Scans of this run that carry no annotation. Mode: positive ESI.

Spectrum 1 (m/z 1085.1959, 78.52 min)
m/z 496.7018 : 10 | 587.6826 : 10 | 783.2523 : 12 | 817.1354 : 14 | 829.0100 : 12 | 833.7118 : 19 | 923.6980 : 10 | 931.5214 : 11 | 941.4152 : 10 | 942.9670 : 11 | 972.0339 : 19 | 999.9719 : 12 | 1000.8845 : 13 | 1010.8861 : 11 | 1023.1251 : 23 | 1025.0973 : 20 | 1025.8190 : 19 | 1026.4607 : 26 | 1042.2831 : 17 | 1053.7378 : 11 | 1067.0793 : 78 | 1068.2742 : 100.

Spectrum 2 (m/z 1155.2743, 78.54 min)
m/z 448.5156 : 18 | 578.8198 : 30 | 662.9756 : 17 | 749.5646 : 20 | 756.9907 : 16 | 805.8055 : 16 | 807.5084 : 25 | 822.2521 : 15 | 832.2090 : 24 | 916.2794 : 22 | 971.6913 : 25 | 1009.8981 : 25 | 1044.0911 : 26 | 1062.5541 : 17 | 1075.4983 : 40 | 1078.1978 : 16 | 1093.3632 : 21 | 1119.0712 : 21 | 1137.2856 : 100 | 1138.1832 : 85 | 1139.4918 : 29 | 1150.7054 : 69.

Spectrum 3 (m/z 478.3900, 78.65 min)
m/z 102.1273 : 4 | 263.8991 : 4 | 304.9020 : 13 | 322.9122 : 31 | 360.8359 : 31 | 418.8545 : 14 | 419.8500 : 100 | 437.8580 : 4.

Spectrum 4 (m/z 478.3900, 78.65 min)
m/z 337.3980 : 9 | 359.9773 : 11 | 360.9676 : 10 | 391.3439 : 8 | 399.9194 : 11 | 416.4882 : 7 | 417.3433 : 8 | 418.2754 : 47 | 419.1478 : 38 | 420.2698 : 27 | 431.9246 : 7 | 433.4062 : 11 | 434.2879 : 11 | 435.3298 : 11 | 436.2129 : 8 | 437.1071 : 15 | 442.5415 : 13 | 443.4714 : 7 | 450.2247 : 7 | 460.2807 : 100 | 461.4166 : 72 | 462.2771 : 9.

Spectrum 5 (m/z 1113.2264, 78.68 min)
m/z 459.1869 : 10 | 564.8840 : 10 | 703.7368 : 13 | 735.8286 : 13 | 745.5341 : 12 | 774.7825 : 19 | 788.5400 : 10 | 830.8168 : 12 | 842.6174 : 11 | 882.2377 : 21 | 930.0547 : 14 | 982.3104 : 9 | 1015.9297 : 23 | 1028.6813 : 10 | 1034.0389 : 19 | 1035.3892 : 11 | 1053.2164 : 28 | 1055.3064 : 45 | 1057.9166 : 20 | 1071.3378 : 19 | 1095.4041 : 100 | 1096.2817 : 34.

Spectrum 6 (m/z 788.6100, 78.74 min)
m/z 184.0392 : 100 | 185.1049 : 5 | 603.6909 : 31 | 730.7765 : 3 | 769.9436 : 3 | 770.8571 : 9 | 771.8425 : 5.

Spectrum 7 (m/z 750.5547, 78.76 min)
m/z 361.3544 : 6 | 390.3385 : 20 | 412.3158 : 6 | 459.4121 : 4 | 609.7347 : 6 | 626.7816 : 17 | 652.6626 : 11 | 690.5867 : 9 | 707.6102 : 100 | 708.3914 : 4 | 732.6780 : 33 | 733.6208 : 6.

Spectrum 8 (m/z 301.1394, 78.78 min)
m/z 124.1163 : 4 | 179.2055 : 4 | 198.2475 : 6 | 199.2025 : 10 | 203.1144 : 4 | 209.2486 : 8 | 227.1790 : 8 | 230.0473 : 9 | 241.2227 : 24 | 243.1983 : 7 | 244.2591 : 6 | 245.0951 : 12 | 256.2172 : 8 | 257.1461 : 18 | 259.1926 : 15 | 265.2541 : 6 | 273.1606 : 12 | 282.1960 : 21 | 283.1632 : 100 | 284.2039 : 16 | 287.1930 : 6 | 299.3337 : 5.

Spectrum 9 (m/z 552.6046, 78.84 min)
m/z 296.3597 : 56 | 297.3423 : 10 | 496.3938 : 9 | 534.7041 : 100 | 535.6892 : 52.

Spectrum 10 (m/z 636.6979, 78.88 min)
m/z 324.3981 : 12 | 352.3894 : 13 | 581.4083 : 7 | 618.7976 : 100 | 619.7392 : 50.

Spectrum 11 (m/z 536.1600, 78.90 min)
m/z 149.0440 : 45 | 167.0543 : 12 | 221.0831 : 8 | 223.0623 : 9 | 239.0936 : 4 | 281.0495 : 65 | 299.0600 : 100 | 302.9061 : 5 | 320.9171 : 10 | 322.9139 : 5 | 341.0155 : 8 | 344.9739 : 13 | 358.8419 : 6 | 359.0265 : 16 | 415.0340 : 56 | 417.8546 : 29 | 433.8517 : 3 | 434.8588 : 5 | 451.8610 : 9 | 476.8674 : 57 | 477.8710 : 5 | 503.1044 : 8.

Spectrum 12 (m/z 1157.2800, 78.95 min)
m/z 546.6292 : 37 | 654.7300 : 49 | 736.8713 : 25 | 808.7638 : 80 | 809.7758 : 26 | 837.8540 : 31 | 851.4178 : 28 | 902.6011 : 52 | 947.8488 : 22 | 950.9647 : 41 | 966.1138 : 32 | 1071.9952 : 48 | 1072.7245 : 24 | 1077.4907 : 29 | 1083.2958 : 23 | 1097.4424 : 100 | 1099.1266 : 34 | 1119.5657 : 23 | 1130.3672 : 23 | 1139.2611 : 94 | 1140.4078 : 42 | 1151.5857 : 69.

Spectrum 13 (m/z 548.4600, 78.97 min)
m/z 293.2719 : 4 | 418.4058 : 6 | 448.2279 : 5 | 461.4214 : 5 | 463.1012 : 9 | 471.3798 : 9 | 475.4716 : 39 | 487.7177 : 13 | 488.4152 : 16 | 489.1621 : 17 | 490.1983 : 16 | 503.3905 : 5 | 504.5036 : 9 | 506.5102 : 6 | 512.3823 : 4 | 513.4981 : 8 | 518.3257 : 4 | 529.5235 : 6 | 530.5446 : 100 | 531.4099 : 69 | 532.1931 : 9 | 539.5226 : 8.

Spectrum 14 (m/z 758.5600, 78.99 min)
m/z 184.0543 : 100 | 281.0453 : 49 | 282.0718 : 3 | 341.0206 : 4 | 355.1158 : 5 | 364.3166 : 6 | 390.2802 : 3 | 392.3015 : 16 | 415.1645 : 4 | 429.1333 : 25 | 503.1003 : 45 | 504.2412 : 8 | 617.6665 : 17 | 673.9351 : 3 | 698.4734 : 8 | 699.5966 : 6 | 700.7585 : 3 | 740.0585 : 7 | 740.8220 : 17.

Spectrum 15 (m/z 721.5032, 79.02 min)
m/z 124.9992 : 3 | 184.0722 : 100 | 185.0757 : 11 | 341.3962 : 5 | 342.3961 : 3.

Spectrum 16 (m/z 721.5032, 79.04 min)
m/z 184.0568 : 76 | 433.3060 : 14 | 464.3961 : 13 | 580.5961 : 38 | 595.4177 : 35 | 597.5314 : 39 | 606.6586 : 23 | 623.7583 : 17 | 645.5623 : 13 | 660.4318 : 13 | 661.3934 : 62 | 662.1677 : 14 | 662.9478 : 22 | 663.6925 : 23 | 677.0927 : 15 | 678.6572 : 17 | 679.5767 : 15 | 685.5967 : 32 | 686.7335 : 22 | 702.9213 : 50 | 703.7306 : 100 | 704.7990 : 42.

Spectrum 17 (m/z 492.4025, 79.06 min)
m/z 343.2308 : 4 | 351.3919 : 4 | 375.1859 : 9 | 405.2801 : 7 | 414.4228 : 5 | 418.4512 : 7 | 432.0291 : 61 | 433.2213 : 29 | 434.3653 : 17 | 435.3971 : 6 | 447.3562 : 100 | 448.3576 : 6 | 449.2160 : 17 | 450.3308 : 12 | 451.4080 : 5 | 456.3622 : 18 | 457.2956 : 9 | 461.7247 : 4 | 474.4308 : 88 | 475.4331 : 39 | 483.4430 : 11 | 484.0805 : 14.

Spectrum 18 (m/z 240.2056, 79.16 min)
m/z 100.1208 : 39 | 141.1034 : 6 | 164.1588 : 5 | 181.1953 : 100 | 222.1864 : 11 | 223.1531 : 6.

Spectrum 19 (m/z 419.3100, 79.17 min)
m/z 117.0691 : 24 | 149.0224 : 23 | 359.8329 : 3 | 360.8367 : 100 | 378.8449 : 4.

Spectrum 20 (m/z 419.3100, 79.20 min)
m/z 117.1330 : 10 | 127.1556 : 54 | 148.9789 : 26 | 167.0512 : 5 | 193.1912 : 5 | 221.2087 : 15 | 261.2281 : 7 | 275.2812 : 100 | 293.2055 : 35 | 297.3208 : 34 | 357.2606 : 5 | 359.1739 : 30 | 360.1020 : 14 | 361.1521 : 17 | 362.0545 : 6 | 363.0774 : 5 | 373.3682 : 5 | 375.3125 : 6 | 377.4648 : 5 | 383.4355 : 6 | 401.3181 : 57 | 402.4483 : 13.

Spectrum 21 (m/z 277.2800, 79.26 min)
m/z 132.0800 : 35 | 146.1235 : 100 | 203.1292 : 4 | 217.1815 : 4 | 259.1698 : 14 | 260.1094 : 3.

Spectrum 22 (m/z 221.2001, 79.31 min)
m/z 104.1201 : 3 | 117.1367 : 4 | 119.1139 : 3 | 123.0125 : 6 | 136.1654 : 5 | 141.0964 : 7 | 142.9366 : 6 | 151.1614 : 10 | 161.0930 : 35 | 161.9494 : 9 | 164.1566 : 11 | 175.1782 : 12 | 176.9854 : 12 | 179.1570 : 35 | 180.1763 : 6 | 185.0813 : 7 | 193.2326 : 5 | 203.1732 : 100 | 204.0811 : 23 | 209.1440 : 5.

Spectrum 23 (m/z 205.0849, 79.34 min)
m/z 108.9912 : 36 | 135.1165 : 100 | 149.1329 : 52 | 155.0301 : 46.

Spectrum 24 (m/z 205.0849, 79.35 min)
m/z 81.0212 : 6 | 109.0107 : 10 | 119.0574 : 5 | 121.0980 : 5 | 149.0848 : 100 | 163.1768 : 19 | 164.1054 : 3 | 177.0979 : 5 | 187.1719 : 23 | 188.1177 : 33.

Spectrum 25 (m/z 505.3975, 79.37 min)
m/z 281.1155 : 8 | 282.2082 : 7 | 283.0726 : 13 | 309.1785 : 6 | 343.1642 : 5 | 364.3252 : 9 | 411.3193 : 4 | 417.2681 : 8 | 420.1169 : 12 | 445.2704 : 35 | 446.2188 : 9 | 447.2744 : 5 | 448.4516 : 4 | 449.3202 : 6 | 451.5472 : 6 | 459.5460 : 6 | 461.2826 : 9 | 463.3325 : 9 | 487.4432 : 100 | 488.3734 : 22 | 489.2258 : 5 | 496.9626 : 16.

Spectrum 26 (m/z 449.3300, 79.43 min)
m/z 141.1398 : 43 | 142.1647 : 41 | 143.1571 : 10 | 179.0784 : 7 | 288.9436 : 22 | 290.1526 : 41 | 291.2486 : 39 | 307.3246 : 11 | 308.2866 : 18 | 309.2913 : 13 | 347.2353 : 8 | 387.1732 : 8 | 389.2003 : 31 | 390.0912 : 17 | 391.2620 : 19 | 405.2820 : 14 | 406.1787 : 7 | 407.3390 : 16 | 417.3936 : 7 | 431.3992 : 100 | 432.3277 : 22 | 433.1598 : 12.

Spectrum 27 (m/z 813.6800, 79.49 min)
m/z 183.9829 : 100 | 184.8363 : 4 | 208.0333 : 3 | 606.6614 : 4 | 726.7250 : 6 | 728.6625 : 6 | 753.7169 : 5 | 754.6047 : 6 | 795.8768 : 34 | 796.7046 : 3.

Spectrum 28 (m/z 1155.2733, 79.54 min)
m/z 415.3040 : 28 | 516.5651 : 21 | 529.1768 : 19 | 731.8029 : 26 | 785.8151 : 51 | 790.7449 : 35 | 855.9320 : 29 | 868.3756 : 24 | 892.1368 : 21 | 916.9183 : 32 | 930.1416 : 20 | 958.5494 : 24 | 1037.1459 : 22 | 1054.0590 : 25 | 1068.7067 : 19 | 1095.4573 : 52 | 1097.7131 : 29 | 1109.2169 : 22 | 1114.2224 : 40 | 1125.3606 : 31 | 1137.1974 : 100 | 1146.8845 : 34.

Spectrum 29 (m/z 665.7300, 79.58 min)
m/z 338.3761 : 3 | 352.3914 : 53 | 353.3947 : 22 | 356.3862 : 7 | 357.3897 : 3 | 646.7181 : 14 | 647.7224 : 16 | 665.7325 : 100.

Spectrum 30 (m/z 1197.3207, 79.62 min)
m/z 459.4885 : 11 | 580.2197 : 11 | 592.4591 : 16 | 651.8521 : 12 | 751.6080 : 15 | 771.8265 : 29 | 776.8735 : 12 | 816.3802 : 13 | 850.8145 : 13 | 874.1050 : 12 | 1056.2428 : 15 | 1065.0314 : 14 | 1082.2977 : 18 | 1119.3888 : 19 | 1135.3882 : 14 | 1137.7480 : 29 | 1139.2473 : 16 | 1148.3066 : 11 | 1149.9906 : 15 | 1155.4783 : 13 | 1179.4161 : 100 | 1180.3257 : 24.

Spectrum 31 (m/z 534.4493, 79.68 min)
m/z 288.9070 : 22 | 296.3293 : 7 | 300.9073 : 12 | 301.9082 : 4 | 305.9233 : 4 | 306.9172 : 11 | 317.9099 : 10 | 318.9210 : 6 | 320.9153 : 4 | 322.9123 : 11 | 347.9211 : 21 | 356.8449 : 4 | 365.9315 : 4 | 415.8571 : 35 | 416.8619 : 4 | 431.8435 : 4 | 433.8654 : 17 | 449.8612 : 4 | 474.8684 : 100 | 475.8703 : 26 | 492.8781 : 38 | 493.8812 : 21.

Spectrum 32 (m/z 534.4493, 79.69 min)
m/z 212.0467 : 6 | 326.2663 : 7 | 404.3445 : 8 | 415.9415 : 43 | 416.9813 : 13 | 429.2247 : 7 | 433.9001 : 11 | 449.2849 : 14 | 471.4111 : 7 | 474.1899 : 50 | 474.9951 : 50 | 476.2444 : 34 | 489.5010 : 8 | 490.3467 : 10 | 491.3912 : 13 | 492.1742 : 10 | 498.4476 : 9 | 499.5244 : 8 | 516.4990 : 100 | 517.4311 : 50 | 518.3273 : 11.

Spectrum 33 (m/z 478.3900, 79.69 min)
m/z 167.9923 : 4 | 263.8994 : 19 | 281.9105 : 12 | 304.9026 : 13 | 322.9123 : 33 | 359.8375 : 5 | 360.8370 : 68 | 418.8529 : 15 | 419.8502 : 100 | 437.8597 : 3.

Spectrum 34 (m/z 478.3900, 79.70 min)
m/z 337.3011 : 14 | 360.9706 : 11 | 371.2722 : 6 | 390.3964 : 5 | 391.3233 : 7 | 393.2593 : 6 | 394.1360 : 5 | 402.4828 : 10 | 414.4706 : 6 | 416.4280 : 5 | 418.0913 : 23 | 419.1291 : 17 | 419.8372 : 9 | 421.3967 : 9 | 433.3780 : 16 | 435.7127 : 5 | 436.6996 : 6 | 437.4144 : 6 | 443.3625 : 10 | 460.4088 : 100 | 461.4099 : 60 | 469.6520 : 7.

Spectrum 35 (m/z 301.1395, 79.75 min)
m/z 101.1292 : 7 | 127.1514 : 9 | 173.2159 : 17 | 181.1345 : 11 | 185.1767 : 7 | 197.0740 : 8 | 200.1783 : 8 | 204.2105 : 9 | 225.0412 : 16 | 227.2567 : 11 | 239.2495 : 9 | 240.2902 : 80 | 241.2825 : 76 | 242.1544 : 15 | 257.2984 : 25 | 258.1883 : 14 | 259.2303 : 28 | 265.2467 : 13 | 266.2942 : 6 | 273.2965 : 10 | 283.3231 : 100 | 284.2360 : 19.

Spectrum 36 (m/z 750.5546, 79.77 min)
m/z 361.3770 : 5 | 364.0901 : 3 | 390.3290 : 23 | 412.3783 : 15 | 441.2890 : 4 | 459.3752 : 4 | 609.7256 : 10 | 626.6313 : 21 | 627.7053 : 4 | 652.7556 : 7 | 663.0032 : 3 | 663.7803 : 5 | 665.6676 : 6 | 690.2883 : 4 | 692.3878 : 5 | 706.6462 : 3 | 707.6204 : 100 | 732.5686 : 27 | 733.4852 : 6.

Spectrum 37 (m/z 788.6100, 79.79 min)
m/z 183.9957 : 100 | 185.1169 : 4 | 603.6289 : 33 | 730.7091 : 4 | 769.9153 : 4 | 770.7208 : 9 | 771.6947 : 5.

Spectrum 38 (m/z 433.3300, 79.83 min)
m/z 98.9836 : 100 | 149.0223 : 4 | 208.9517 : 24 | 210.9487 : 32 | 212.9459 : 5 | 320.9171 : 5 | 322.9146 : 6.

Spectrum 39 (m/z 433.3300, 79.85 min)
m/z 85.1096 : 20 | 127.0889 : 23 | 141.0696 : 32 | 149.1173 : 9 | 208.9620 : 7 | 211.0615 : 7 | 275.1372 : 44 | 289.2674 : 38 | 293.2732 : 11 | 307.2478 : 7 | 319.0426 : 10 | 320.9764 : 100 | 322.0843 : 9 | 322.9891 : 84 | 323.9425 : 6 | 373.2489 : 19 | 375.4038 : 12 | 391.3701 : 7 | 397.4540 : 8 | 415.3936 : 44 | 416.3667 : 33 | 424.8961 : 7.

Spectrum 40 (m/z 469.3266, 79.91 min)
m/z 329.2091 : 60 | 337.1080 : 9 | 366.2939 : 7 | 381.2392 : 8 | 384.2085 : 14 | 385.2635 : 19 | 409.2136 : 55 | 410.2016 : 20 | 411.3178 : 22 | 424.3905 : 9 | 425.3955 : 12 | 426.2870 : 13 | 427.3915 : 13 | 428.1258 : 7 | 451.3849 : 100 | 452.3292 : 63 | 460.8166 : 9.

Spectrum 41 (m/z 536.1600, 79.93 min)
m/z 149.0440 : 42 | 167.0544 : 10 | 221.0830 : 10 | 223.0625 : 8 | 239.0933 : 6 | 281.0496 : 59 | 299.0600 : 100 | 302.9064 : 4 | 320.9169 : 9 | 322.9125 : 4 | 326.9630 : 4 | 341.0157 : 8 | 344.9750 : 10 | 358.8429 : 6 | 359.0267 : 15 | 415.0341 : 56 | 417.8548 : 25 | 434.8583 : 6 | 451.8600 : 7 | 476.8676 : 59 | 477.8716 : 5 | 503.1048 : 12.

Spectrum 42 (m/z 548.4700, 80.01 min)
m/z 120.9944 : 36 | 133.0849 : 37 | 135.1152 : 30 | 177.1644 : 37 | 184.0723 : 53 | 222.9074 : 32 | 228.1505 : 32 | 264.2671 : 100 | 281.2845 : 35 | 328.2945 : 37 | 344.8715 : 29 | 396.1404 : 31 | 397.3106 : 30 | 449.8568 : 30 | 449.9244 : 36 | 452.0312 : 27 | 530.8928 : 52.

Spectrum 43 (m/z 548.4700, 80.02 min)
m/z 264.2786 : 6 | 306.2109 : 7 | 357.1827 : 7 | 417.1012 : 7 | 430.3431 : 8 | 435.4170 : 7 | 445.2794 : 7 | 463.1906 : 8 | 472.4548 : 8 | 473.9806 : 9 | 475.4102 : 44 | 488.0813 : 31 | 489.2476 : 18 | 490.4103 : 10 | 503.4394 : 6 | 504.6725 : 9 | 505.6560 : 6 | 506.5488 : 6 | 512.7057 : 10 | 530.5988 : 100 | 531.4329 : 44 | 532.2076 : 15.

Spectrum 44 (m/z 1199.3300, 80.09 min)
m/z 364.2555 : 16 | 391.2978 : 18 | 537.0335 : 20 | 604.4651 : 11 | 743.6163 : 28 | 765.5062 : 12 | 778.8978 : 11 | 827.9381 : 13 | 883.7803 : 14 | 884.9570 : 10 | 966.3121 : 15 | 1003.2819 : 13 | 1045.8152 : 11 | 1057.2950 : 16 | 1095.2941 : 21 | 1136.4647 : 18 | 1139.1726 : 16 | 1139.9703 : 11 | 1163.5612 : 14 | 1165.7700 : 28 | 1181.4149 : 100 | 1182.2594 : 16.

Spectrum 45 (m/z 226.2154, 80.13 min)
m/z 86.1234 : 26 | 100.0857 : 16 | 123.1013 : 4 | 150.1393 : 16 | 166.1478 : 57 | 167.1760 : 100 | 168.0957 : 8 | 184.2074 : 8 | 208.1665 : 29 | 209.1646 : 14.

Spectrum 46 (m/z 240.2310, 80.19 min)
m/z 100.0849 : 49 | 141.1823 : 8 | 164.1590 : 6 | 180.1545 : 7 | 181.1863 : 100 | 181.9481 : 6 | 198.1964 : 4 | 222.2737 : 12.

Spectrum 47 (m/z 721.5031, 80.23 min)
m/z 184.0128 : 67 | 515.2829 : 13 | 533.4538 : 13 | 578.7394 : 14 | 580.5170 : 22 | 591.4938 : 11 | 595.4426 : 66 | 597.5551 : 31 | 605.3936 : 13 | 606.6239 : 22 | 619.4193 : 12 | 623.7501 : 32 | 636.6556 : 15 | 660.8219 : 31 | 661.6006 : 52 | 662.7216 : 18 | 685.5752 : 13 | 702.1788 : 12 | 703.0466 : 44 | 703.7004 : 100 | 704.6152 : 50 | 705.5978 : 18.

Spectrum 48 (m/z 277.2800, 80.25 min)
m/z 132.1144 : 31 | 146.1192 : 100 | 203.1556 : 4 | 259.2290 : 11.

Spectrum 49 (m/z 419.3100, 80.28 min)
m/z 117.0692 : 19 | 149.0223 : 20 | 359.8333 : 4 | 360.8367 : 100 | 419.3091 : 4.

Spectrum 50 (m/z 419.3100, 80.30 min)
m/z 85.1206 : 13 | 117.1161 : 6 | 127.0970 : 39 | 149.0594 : 27 | 221.2019 : 12 | 261.2263 : 5 | 275.1255 : 100 | 279.2958 : 4 | 289.1192 : 9 | 293.2891 : 26 | 297.1975 : 36 | 345.3317 : 6 | 359.1946 : 21 | 360.6670 : 6 | 362.1507 : 5 | 363.3294 : 6 | 375.3198 : 5 | 377.0732 : 5 | 383.3988 : 6 | 401.3338 : 63 | 402.3076 : 13 | 411.3674 : 5.

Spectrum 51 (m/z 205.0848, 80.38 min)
m/z 121.1015 : 97 | 138.1431 : 100 | 198.8291 : 86.

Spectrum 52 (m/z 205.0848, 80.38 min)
m/z 123.0238 : 7 | 133.8644 : 4 | 144.1043 : 5 | 145.0623 : 16 | 148.9786 : 100 | 160.1950 : 5 | 161.1942 : 6 | 163.8073 : 23 | 186.1677 : 4 | 188.9321 : 7.

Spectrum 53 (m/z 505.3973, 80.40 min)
m/z 343.1476 : 6 | 363.0913 : 6 | 364.4075 : 8 | 375.0791 : 6 | 393.2816 : 6 | 403.4705 : 6 | 417.2956 : 13 | 421.1262 : 11 | 427.4294 : 8 | 431.3734 : 11 | 433.8368 : 10 | 445.3485 : 35 | 446.2397 : 8 | 447.4183 : 18 | 459.6731 : 9 | 460.4958 : 6 | 461.4878 : 14 | 463.3247 : 6 | 469.5270 : 20 | 487.4113 : 100 | 488.3145 : 19 | 497.0937 : 24.

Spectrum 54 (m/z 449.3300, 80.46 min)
m/z 85.0959 : 17 | 99.1347 : 32 | 141.1675 : 50 | 142.1336 : 41 | 143.0702 : 13 | 289.1637 : 28 | 290.2764 : 81 | 291.2397 : 69 | 295.3159 : 11 | 308.3182 : 30 | 309.2385 : 60 | 345.2857 : 11 | 389.2199 : 56 | 393.3249 : 12 | 403.3059 : 18 | 405.3863 : 11 | 406.2010 : 21 | 408.2770 : 11 | 412.0984 : 18 | 431.3006 : 100 | 432.3790 : 39 | 433.2703 : 25.

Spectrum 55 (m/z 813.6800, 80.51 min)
m/z 183.9726 : 100 | 207.8640 : 7 | 606.6101 : 6 | 715.6434 : 3 | 726.6729 : 4 | 728.6235 : 6 | 753.6736 : 4 | 754.7096 : 6 | 795.8156 : 34 | 796.6733 : 4.

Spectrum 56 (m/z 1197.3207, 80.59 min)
m/z 780.0419 : 30 | 835.7039 : 15 | 846.6980 : 22 | 848.6544 : 43 | 851.9828 : 28 | 863.7864 : 21 | 903.6234 : 25 | 909.1332 : 22 | 929.4528 : 20 | 971.2982 : 19 | 994.0253 : 17 | 1039.6960 : 17 | 1052.0161 : 17 | 1119.3922 : 18 | 1123.2467 : 19 | 1137.1809 : 18 | 1137.9968 : 22 | 1138.8826 : 33 | 1159.5566 : 20 | 1179.2839 : 100 | 1180.0734 : 24 | 1181.1654 : 39.

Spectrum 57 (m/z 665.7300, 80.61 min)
m/z 338.3762 : 3 | 352.3912 : 59 | 353.3947 : 26 | 356.3860 : 8 | 357.3895 : 3 | 646.7178 : 16 | 647.7219 : 18 | 665.7322 : 100.

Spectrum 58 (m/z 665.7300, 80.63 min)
m/z 311.3268 : 15 | 542.5984 : 5 | 552.4344 : 6 | 553.4363 : 9 | 605.5796 : 8 | 607.4785 : 4 | 608.5301 : 24 | 609.4786 : 100 | 610.4171 : 3 | 630.6776 : 7 | 646.8801 : 36 | 647.8281 : 54 | 648.7581 : 23.

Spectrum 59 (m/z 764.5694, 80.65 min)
m/z 184.1304 : 10 | 513.5066 : 10 | 578.6907 : 9 | 621.1683 : 10 | 623.6324 : 24 | 627.6625 : 11 | 640.8571 : 21 | 644.9066 : 14 | 646.4534 : 9 | 665.2002 : 10 | 666.8804 : 13 | 677.4806 : 12 | 690.6263 : 10 | 692.6648 : 11 | 704.6057 : 26 | 705.7006 : 16 | 706.6671 : 17 | 720.9548 : 9 | 721.6517 : 22 | 745.9524 : 28 | 746.8303 : 100 | 747.7245 : 38.

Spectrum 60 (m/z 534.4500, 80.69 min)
m/z 288.9069 : 6 | 296.3295 : 4 | 300.9083 : 4 | 304.9029 : 5 | 306.9178 : 6 | 322.9133 : 15 | 347.9211 : 16 | 415.8561 : 29 | 433.8666 : 9 | 434.8693 : 4 | 454.6742 : 3 | 474.8689 : 100 | 475.8715 : 24 | 492.8777 : 40 | 493.8789 : 10 | 494.2959 : 3 | 498.8875 : 3.

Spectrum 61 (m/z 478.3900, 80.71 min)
m/z 304.9025 : 11 | 322.9120 : 30 | 359.8393 : 3 | 360.8361 : 28 | 418.8527 : 12 | 419.8498 : 100.

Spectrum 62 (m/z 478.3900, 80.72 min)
m/z 337.3971 : 9 | 360.8904 : 16 | 372.2386 : 7 | 389.3794 : 7 | 393.2981 : 8 | 394.1587 : 8 | 405.3402 : 8 | 417.4621 : 7 | 418.2558 : 24 | 419.0795 : 27 | 420.1022 : 39 | 421.0990 : 11 | 432.2963 : 7 | 433.4933 : 16 | 434.3922 : 11 | 435.3176 : 17 | 436.3024 : 16 | 442.3885 : 9 | 443.3945 : 7 | 460.3458 : 100 | 461.3199 : 76 | 469.4173 : 7.

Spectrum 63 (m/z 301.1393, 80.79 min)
m/z 115.1541 : 5 | 141.1578 : 9 | 159.2076 : 5 | 179.1639 : 5 | 187.1138 : 6 | 195.1340 : 8 | 197.0475 : 5 | 200.1598 : 5 | 214.1815 : 10 | 217.2718 : 7 | 225.2625 : 5 | 229.1142 : 5 | 241.2116 : 36 | 242.2196 : 15 | 243.2565 : 10 | 244.1840 : 6 | 245.0810 : 6 | 255.2289 : 16 | 257.2361 : 11 | 258.3267 : 8 | 261.2359 : 6 | 283.3239 : 100.

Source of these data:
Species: Homo sapiens
MS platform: LTQ Orbitrap Velos
Study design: Lipidomics of primary human airway epithelial cells infected with recombinant icMERS-CoV or mock-treated, sampled over a 0 to 48 h time course. The design compares infected with time-matched mock cells to define the host lipid response.
Run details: extract: MPLEx chloroform/methanol, lipid phase; time: 48 h; treatment: icMERS-CoV infection; material: primary human airway epithelial cells; method: lipidomics, positive mode, LC-MS/MS, LTQ Orbitrap Velos
Study: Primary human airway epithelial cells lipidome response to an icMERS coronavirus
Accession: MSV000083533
